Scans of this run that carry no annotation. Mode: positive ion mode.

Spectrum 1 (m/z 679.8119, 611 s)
strong (>30%): 337.1049 365.1371 677.1245 677.4597
medium (5-30%): 99.0807 117.0895 175.1323 244.1677 247.8288 338.1092 366.1388 447.2889 505.3392 621.4270 676.7906 677.4062 677.7858 678.1206
weak (<5%): 81.0303 87.0417 101.0965 115.0734 215.1500 233.1709 267.1776 273.1884 331.2134 389.2553 408.2657 438.2931 438.7884 496.3324 496.8392 545.3740 563.3818 663.4495

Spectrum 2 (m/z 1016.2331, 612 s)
strong (>30%): 679.4602 1016.2313
medium (5-30%): 87.0436 99.0791 101.0569 101.0934 115.0761 117.0899 175.1319 186.1258 233.1779 389.2455 445.2767 447.2932 503.3101 505.3359 563.3761 619.4029 621.4177 680.4633 735.4885 737.5140 795.5421 796.5376 797.5647 853.5867 854.5844 911.6357 912.6383 958.0072 969.6685 994.6882 995.1731 1008.2305 1011.6875 1014.2543

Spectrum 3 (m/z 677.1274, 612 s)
strong (>30%): 337.1057 365.1371 677.1245
medium (5-30%): 87.0435 99.0783 117.0885 233.1777 267.1771 338.1111 366.1402 438.2884 467.3112 496.3288 675.4659
weak (<5%): 81.0305 157.1045 157.1217 200.1241 244.1709 247.1549 287.1863 313.1973 379.2427 380.2544 389.2534 409.2596 429.2841 445.2946 447.2881 487.3235 495.2715 496.2858 505.3412 525.3538 573.3801 675.1392

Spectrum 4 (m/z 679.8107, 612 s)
strong (>30%): 337.1047 365.1362 676.7896
medium (5-30%): 87.0432 99.0791 117.0899 157.1226 215.1469 247.8342 267.1762 338.1095 366.1393 367.1385 447.2967 677.1209 677.4160 677.4563 677.7880
weak (<5%): 101.0958 115.0770 186.1277 233.1741 273.1888 365.0734 379.2404 389.2464 409.2631 409.7724 438.2845 467.3065 496.3300 503.3236 505.3304 563.3737 663.4554 678.1216

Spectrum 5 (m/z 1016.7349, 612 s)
strong (>30%): 87.0423 621.4187 1015.2041 1016.7319
medium (5-30%): 81.0268 99.0796 117.0912 175.1353 203.1238 389.2513 447.3019 505.3311 563.3886 564.4051 677.4407 679.4564 680.4763 736.4966 737.5137 793.5203 795.5417 796.5631 853.5921 911.6245 969.6823 970.3994 970.6690 994.6786 995.2001 995.6839 1013.2072 1013.7228 1014.2644 1014.7523 1015.0154

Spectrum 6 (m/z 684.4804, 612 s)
strong (>30%): 81.0302 87.0432 99.0798 101.0940 115.0745 117.0903 157.1180 175.1340 186.1240 233.1739 244.1690 247.8295 267.1765 273.1862 305.8775 325.2171 351.2270 380.2442 389.2516 409.2705 409.7640 438.2903 447.2949 467.3098 496.3278 505.3354 525.3567 563.3745 621.4187 661.4514 679.4608 679.8057

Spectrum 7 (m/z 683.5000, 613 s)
strong (>30%): 87.0436 99.0801 117.0897 157.1033 175.1310 233.1694 267.1773 365.1370 366.1400 371.2411 380.2444 389.2527 409.2703 438.2904 447.2943 467.3109 467.8055 496.3285 505.3340 525.3530 563.3760 621.4169 679.4634 679.8082 680.4633
medium (5-30%): 81.0299 186.1236 215.1439 247.8325 305.8720 325.2155 337.0997 622.4268 663.4549

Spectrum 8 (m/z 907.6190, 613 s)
strong (>30%): 907.6207
medium (5-30%): 115.0710 157.1203 233.1743 245.1071 337.1075 337.2353 395.7443 400.9622 524.6954 596.4119 686.1562 728.5084 795.5554 820.6547 864.5982 873.5840 881.2885 884.6249 885.1208 885.6362 901.6020 902.7748 903.1292 903.5679 903.6350 903.8994 904.1320 904.6448 905.0295 905.1339 905.6309 905.8929
weak (<5%): 312.1875 322.0874 474.3142

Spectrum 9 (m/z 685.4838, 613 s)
strong (>30%): 99.0786 117.0899 175.1320 186.1230 247.8291 267.1769 325.2176 438.2840 447.2973 496.3307 679.4603 679.8080 685.4813
medium (5-30%): 87.0427 115.0746 157.1224 215.1429 244.1670 248.1663 273.1845 302.2065 305.8725 306.2071 363.9113 389.2537 409.2661 438.7923 467.3052 505.3354 525.3501 563.3743 621.4195

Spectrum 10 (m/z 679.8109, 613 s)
strong (>30%): 337.1045 365.1362
medium (5-30%): 99.0780 117.0909 175.1324 215.1468 233.1756 338.1072 366.1373 389.2517 409.2672 438.2876 447.2924 467.3107 496.3262 621.4255 676.7864 677.1224 677.4032 677.4537 677.7934
weak (<5%): 81.0292 87.0428 101.0949 247.8345 267.1777 273.1889 286.8595 313.1982 409.7652 429.2766 505.3325 525.8468 561.3513 563.3793 678.1188

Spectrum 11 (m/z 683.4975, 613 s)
strong (>30%): 81.0296 87.0428 99.0801 117.0893 157.1213 175.1313 186.1245 215.1434 244.1683 247.8295 267.1780 286.8572 305.8715 365.1327 366.1408 389.2524 409.2672 409.7673 438.2872 447.2891 467.3087 467.8109 496.3319 505.3322 525.3490 525.8512 563.3781 621.4229 679.4626
medium (5-30%): 233.1716 248.1653 337.1012 496.8259 680.4657

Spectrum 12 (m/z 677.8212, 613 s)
strong (>30%): 337.1035 365.1341
medium (5-30%): 81.0305 99.0781 117.0897 175.1313 233.1722 247.8306 248.1667 267.1778 273.1843 305.8699 338.1049 366.1402 389.2458 409.2657 438.2868 447.2947 496.3299 505.3346 563.3783 621.4226 675.4667
weak (<5%): 87.0401 115.0757 186.1235 302.2117 371.2425 410.2718 429.2783 438.7921 495.2572 554.3627 564.3802 603.4034 612.4183

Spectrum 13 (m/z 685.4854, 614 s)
strong (>30%): 81.0294 87.0432 99.0788 101.0952 115.0739 117.0896 175.1306 186.1237 215.1454 244.1673 247.8294 267.1784 273.1871 305.8701 325.2192 331.2127 344.9046 363.9129 380.2418 389.2498 409.2693 438.2870 445.2752 447.2980 467.3067 496.3344 505.3314 525.3510 563.3738 621.4130 679.4639 679.8115 680.4717

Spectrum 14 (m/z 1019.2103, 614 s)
strong (>30%): 1019.2100
medium (5-30%): 1016.2247 1016.7328 1017.2324 1017.6857
weak (<5%): 81.0311 87.0408 99.0793 117.0900 145.0841 157.1243 175.1341 389.2506 447.2954 503.3129 505.3328 561.3661 563.3727 621.4246 622.4199 679.4648 680.4577 737.5023 738.4921 795.5413 853.5899 854.5961 911.6316 912.6178 994.6812 996.1910 1014.7712 1015.2155 1015.7059 1017.1178 1017.5558

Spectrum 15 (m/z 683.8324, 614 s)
strong (>30%): 81.0302 87.0430 99.0788 117.0899 157.1200 175.1323 186.1241 215.1458 233.1751 247.8279 273.1867 305.8704 325.2204 331.2079 365.1346 366.1351 371.2380 380.2466 389.2487 409.2688 438.2860 447.2939 467.8108 496.3301 496.8317 505.3369 525.3541 554.3739 563.3819 621.4180 679.4623 680.4651

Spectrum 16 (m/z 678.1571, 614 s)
strong (>30%): 337.1031 365.1353
medium (5-30%): 81.0281 87.0419 99.0793 117.0909 157.1036 186.1257 244.1594 247.8283 305.8755 338.1089 351.2237 366.1369 380.2475 437.2836 438.2842 447.2903 467.3090 495.2660 496.3312 496.8370 505.3289 525.3476 563.3762 663.4491 675.9530
weak (<5%): 313.1976 331.2240 389.2462 467.8086 545.3747 554.3776 554.8783 621.4146 675.4449

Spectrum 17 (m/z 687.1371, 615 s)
strong (>30%): 685.4359 687.1377
medium (5-30%): 685.1526
weak (<5%): 81.0300 99.0786 101.0953 117.0907 157.1027 157.1204 175.1325 186.1251 215.1477 233.1748 244.1681 247.8309 267.1776 286.8576 302.2103 305.8736 306.2080 325.2209 331.2126 344.9004 380.2477 389.2513 409.2715 438.2906 447.2916 467.3080 496.3293 505.3358 563.3770 621.4178 679.4601 679.8132 684.4703

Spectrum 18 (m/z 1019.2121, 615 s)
strong (>30%): 1019.2110
medium (5-30%): 1016.2274 1016.7362 1017.2356 1017.6875
weak (<5%): 87.0420 99.0786 117.0916 157.1178 175.1306 186.1267 233.1745 389.2525 447.2934 505.3364 563.3751 621.4196 622.4204 679.4597 680.4608 737.5016 738.4979 795.5408 853.5900 854.5829 855.5920 911.6233 912.6271 969.6746 970.6583 994.6772 995.1685 996.1899 1015.2120 1015.7137 1016.6241

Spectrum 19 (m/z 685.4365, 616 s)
strong (>30%): 685.4357
weak (<5%): 87.0419 99.0799 101.0958 117.0900 157.1214 175.1322 186.1234 215.1472 233.1747 244.1652 247.8281 267.1754 273.1865 286.8617 305.8708 306.2049 325.2176 389.2517 409.2653 438.2866 447.2921 467.3082 496.3267 505.3354 563.3768 621.4156 679.4623 679.8089 680.1432 680.4750

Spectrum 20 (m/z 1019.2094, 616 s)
strong (>30%): 1019.2101
medium (5-30%): 1016.2252 1016.7311 1017.2357 1017.6830
weak (<5%): 81.0304 87.0429 99.0789 117.0885 157.1195 175.1319 203.1264 233.1765 389.2524 447.2922 505.3327 563.3768 564.3809 621.4225 622.4222 679.4563 680.4598 737.5032 795.5510 796.5511 853.5864 854.5912 911.6242 912.6306 969.6682 994.6707 995.1882 995.6865 1015.2020 1015.7109 1017.5839

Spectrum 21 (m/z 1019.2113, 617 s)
strong (>30%): 1019.2108
medium (5-30%): 1016.2344 1016.7365 1017.2365 1017.6855
weak (<5%): 87.0420 99.0799 101.0949 117.0886 175.1330 215.1470 331.2104 355.2787 389.2535 447.2942 505.3355 563.3751 621.4202 679.4600 680.4632 737.4995 738.5014 795.5404 796.5485 853.5869 854.5831 911.6275 969.6693 970.6674 994.6748 995.1874 995.6874 1015.2080 1015.7081 1016.1324 1017.5433

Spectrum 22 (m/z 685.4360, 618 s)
strong (>30%): 685.4355
weak (<5%): 81.0299 99.0792 101.0947 117.0902 157.1216 175.1328 186.1232 215.1458 233.1755 244.1667 247.8299 267.1762 273.1877 286.8566 305.8738 306.2068 325.2205 344.8999 363.9135 380.2475 389.2513 409.2668 438.2874 447.2930 467.3066 496.3277 505.3343 563.3759 621.4178 679.4623 679.8102 680.4622

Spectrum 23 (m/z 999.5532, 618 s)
strong (>30%): 337.1044
medium (5-30%): 338.1088 685.4366 686.4395

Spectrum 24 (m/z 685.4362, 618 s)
strong (>30%): 685.4355
weak (<5%): 81.0302 87.0438 99.0791 101.0950 117.0899 157.1218 175.1329 186.1233 215.1445 233.1757 244.1653 247.8316 267.1779 273.1870 286.8597 302.2079 305.8718 325.2189 389.2522 409.2674 438.2873 447.2938 467.3079 496.3296 505.3356 563.3786 621.4201 679.4658 679.8086 680.1439 680.4687

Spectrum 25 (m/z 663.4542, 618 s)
strong (>30%): 439.2050 495.2680 551.3318 663.4559
medium (5-30%): 233.1823 251.0467 327.0779 383.1396 384.1429 440.2085 496.2657 552.3347 553.3394 607.3888 608.3983 661.4736
weak (<5%): 87.0425 117.0924 252.0548 291.2144 307.1113 313.3060 328.0818 363.1767 365.1395 376.0649 438.2854 467.3118 487.3271 496.3212 497.2768 554.3590 609.4028 660.0966 661.4387 661.5380

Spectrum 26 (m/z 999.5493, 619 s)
strong (>30%): 337.1046
medium (5-30%): 338.1074 685.4343 686.4375
weak (<5%): 339.1067

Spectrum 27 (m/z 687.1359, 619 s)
strong (>30%): 685.4357 687.1367
weak (<5%): 81.0294 87.0424 99.0793 117.0898 175.1316 186.1230 215.1446 233.1735 244.1662 247.8282 267.1762 273.1856 286.8574 302.2068 305.8697 306.2048 325.2202 344.9011 389.2499 409.2681 438.2878 447.2925 467.3102 496.3277 505.3335 525.3484 563.3765 621.4155 679.4643 679.8107 680.4640 685.1501

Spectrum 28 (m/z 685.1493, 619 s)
strong (>30%): 99.0783 117.0904 157.1214 175.1331 215.1455 247.8305 273.1888 305.8727 325.2180 380.2479 389.2514 409.2687 438.2868 447.2919 467.3096 496.3286 505.3329 525.3499 563.3755 621.4119 679.4614 685.1485
medium (5-30%): 81.0305 87.0422 186.1239 233.1725 267.1758 313.2003 409.7698 467.8102 554.3708 622.4166

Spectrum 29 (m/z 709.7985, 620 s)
strong (>30%): 365.1349 366.1397 686.7990 687.1321 687.4698 706.1463
medium (5-30%): 495.2672 551.3268 663.4530 687.8110 688.1549 706.4799 706.8297 707.1392 707.4191 707.4865
weak (<5%): 158.9639 228.8158 445.9587 496.3167 503.3237 632.5516 655.9193 682.0231 687.5927 688.4736 706.0207 707.5975

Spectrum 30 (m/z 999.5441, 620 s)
strong (>30%): 337.1037
medium (5-30%): 338.1091 685.4342 686.4376
weak (<5%): 117.0894 339.1119 687.4333

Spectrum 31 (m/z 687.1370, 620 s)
strong (>30%): 685.4354 687.1373
weak (<5%): 81.0297 87.0426 99.0794 117.0902 157.1201 175.1304 186.1234 215.1452 233.1745 244.1659 247.8298 248.1642 267.1777 273.1895 286.8579 305.8737 325.2183 363.9159 380.2462 389.2498 409.2660 438.2876 447.2922 467.3085 496.3289 505.3330 525.3466 563.3748 621.4187 679.4621 679.8134 680.1451 680.4668 685.1539

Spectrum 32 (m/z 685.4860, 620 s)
strong (>30%): 81.0304 99.0793 117.0898 175.1303 186.1232 215.1458 233.1728 247.8283 267.1768 305.8695 380.2469 389.2503 409.2691 438.2881 447.2918 467.3102 496.3283 505.3363 525.3478 563.3751 621.4166 679.4610
medium (5-30%): 157.1214 273.1849 306.2043 325.2189 331.2104 467.8107 622.4207 679.8104 680.4658

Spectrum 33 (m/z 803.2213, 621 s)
strong (>30%): 803.2240
medium (5-30%): 175.1332 612.4080 687.4722 800.5396 800.8871 801.2296 801.5683
weak (<5%): 81.0301 117.0904 329.1949 337.1021 363.9133 389.2516 390.2593 409.2638 438.2850 447.2887 467.3033 525.8511 554.3632 679.4662 737.4993 796.2252 796.5472 799.2224 799.6609 801.6644

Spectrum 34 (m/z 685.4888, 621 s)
strong (>30%): 99.0791 117.0898 186.1254 215.1451 244.1666 247.8287 267.1776 305.8699 325.2189 380.2424 389.2495 409.2682 438.2858 447.2891 467.3080 496.3300 505.3296 525.3517 563.3744 621.4196 679.4631 680.4653
medium (5-30%): 81.0297 157.1043 273.1849 331.2122 438.7884 448.2935 554.3704 622.4177

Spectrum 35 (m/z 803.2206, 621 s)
strong (>30%): 803.2185
medium (5-30%): 87.0434 117.0891 467.3262 686.8010 800.8884 801.2281 801.5621
weak (<5%): 81.0304 99.0777 115.0685 200.1275 267.1775 409.2595 429.2824 438.2901 496.3272 496.8171 505.3379 525.8541 554.3574 563.3787 564.3768 612.9111 621.4195 679.4573 687.1344 687.4670 799.5577 800.5521

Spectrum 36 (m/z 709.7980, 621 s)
strong (>30%): 365.1341 686.8022 687.1351 687.4760 687.8002 706.1463 706.4786
medium (5-30%): 211.0577 337.1059 366.1386 687.5505 688.1250 705.8088 706.4000 706.8212 707.1437 707.4210 707.4877
weak (<5%): 102.0751 243.1028 496.2656 551.3226 663.4293 682.8871 685.9992 687.0054 687.4067 687.5938 687.9973 688.2267 688.4726 688.8132 707.3622 707.9987

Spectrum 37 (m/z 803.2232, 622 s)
strong (>30%): 803.2198
medium (5-30%): 99.0782 800.5613 800.8784 801.2205 801.5695
weak (<5%): 87.0424 101.0953 157.1221 175.1324 244.1632 331.2084 380.2502 389.2606 409.2710 422.9633 438.2853 487.3179 621.4117 686.8018 687.1197 737.4966 795.5523 801.1481 801.4181

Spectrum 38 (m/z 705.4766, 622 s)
strong (>30%): 365.1376 686.7980 687.4753 705.4734
medium (5-30%): 117.0901 186.1214 366.1400 467.3125 687.1381 687.8034
weak (<5%): 81.0281 157.1207 235.1615 247.1680 302.2078 305.1944 325.2195 343.8923 383.2636 486.6624 504.3145 554.3619 621.4061 676.2565 702.4879 702.6279 703.4613 703.8299

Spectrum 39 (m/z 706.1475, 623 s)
strong (>30%): 365.1350 686.8084 687.1398 706.1477
medium (5-30%): 87.0438 366.1400 563.3705 621.4119 687.4725 687.8074 703.8243 704.1635 704.4904
weak (<5%): 81.0320 367.1422 380.2541 495.3204 561.3632 597.8912 679.4596 688.1652 703.4802 703.5427 704.0860

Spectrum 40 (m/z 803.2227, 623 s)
strong (>30%): 803.2234
medium (5-30%): 117.0904 795.5475 800.8854 801.2314 801.5650
weak (<5%): 87.0428 203.1248 255.1560 286.8671 331.2146 352.2319 363.9106 380.2550 409.2649 418.2912 447.3018 496.8356 505.3268 621.4297 679.4603 686.8074 687.1415 687.4800 766.1363 766.5224 796.5568 800.0541 800.5440 800.6008

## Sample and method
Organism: Homo sapiens
MS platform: maXis
Preparation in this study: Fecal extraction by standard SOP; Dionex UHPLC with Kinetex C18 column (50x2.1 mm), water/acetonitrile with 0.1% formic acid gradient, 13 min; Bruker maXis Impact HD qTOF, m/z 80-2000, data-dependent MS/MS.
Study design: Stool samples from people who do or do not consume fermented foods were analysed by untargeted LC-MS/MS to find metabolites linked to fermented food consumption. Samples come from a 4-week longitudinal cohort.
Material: feces
Study: Danone fermentation study
Repository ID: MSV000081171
